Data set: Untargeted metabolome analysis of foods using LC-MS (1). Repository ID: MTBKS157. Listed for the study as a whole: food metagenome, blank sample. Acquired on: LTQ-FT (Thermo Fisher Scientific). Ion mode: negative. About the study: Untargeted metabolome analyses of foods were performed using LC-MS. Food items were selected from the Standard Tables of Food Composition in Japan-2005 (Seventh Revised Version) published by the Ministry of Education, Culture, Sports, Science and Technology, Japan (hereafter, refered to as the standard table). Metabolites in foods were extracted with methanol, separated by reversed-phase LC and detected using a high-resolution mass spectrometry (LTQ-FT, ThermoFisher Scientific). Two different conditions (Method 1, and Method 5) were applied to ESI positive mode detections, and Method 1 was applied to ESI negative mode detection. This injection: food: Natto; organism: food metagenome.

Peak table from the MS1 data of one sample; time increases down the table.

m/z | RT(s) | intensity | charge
1021.589 | 6200 | 6.2e4 | -
1048.654 | 6206 | 1.3e5 | 1
1006.652 | 6212 | 1.9e5 | 1
1060.700 | 6218 | 6.8e4 | 1
1034.616 | 6220 | 1.8e5 | -
1034.718 | 6220 | 8.3e4 | 1
1035.640 | 6224 | 1.8e5 | 1
1035.617 | 6224 | 8.4e4 | 1
1066.658 | 6232 | 6.4e4 | 1
1006.654 | 6236 | 1.2e5 | -
1056.668 | 6238 | 1.4e5 | 1
1072.643 | 6238 | 8.0e4 | 1
1034.634 | 6241 | 7.1e4 | -
1062.717 | 6247 | 7.5e4 | 1
1070.684 | 6247 | 7.4e4 | 1
1048.745 | 6259 | 1.1e5 | 1
209.746 | 6259 | 8.6e4 | -
1049.616 | 6259 | 7.5e4 | 1
1047.695 | 6259 | 6.9e4 | -
1049.734 | 6261 | 8.5e4 | -
1048.773 | 6262 | 6.1e4 | 1
613.865 | 6266 | 5.7e4 | -
843.105 | 6266 | 5.6e4 | -
690.600 | 6271 | 6.0e4 | -
1034.728 | 6273 | 7.1e4 | 1
1034.616 | 6278 | 1.4e5 | 1
1056.668 | 6286 | 9.9e4 | 1
1018.727 | 6288 | 5.8e4 | 1
1006.654 | 6290 | 7.8e4 | -
1048.618 | 6294 | 1.6e5 | 1
1048.744 | 6294 | 8.6e4 | 1
209.746 | 6296 | 6.7e4 | -
1049.617 | 6296 | 5.7e4 | 1
637.437 | 6297 | 1.2e5 | 1
1071.689 | 6297 | 1.2e5 | 1
1048.628 | 6297 | 1.2e5 | 1
728.537 | 6297 | 7.4e4 | 1
1065.727 | 6299 | 6.7e4 | -
628.719 | 6312 | 1.2e5 | 1
482.789 | 6312 | 1.1e5 | 1
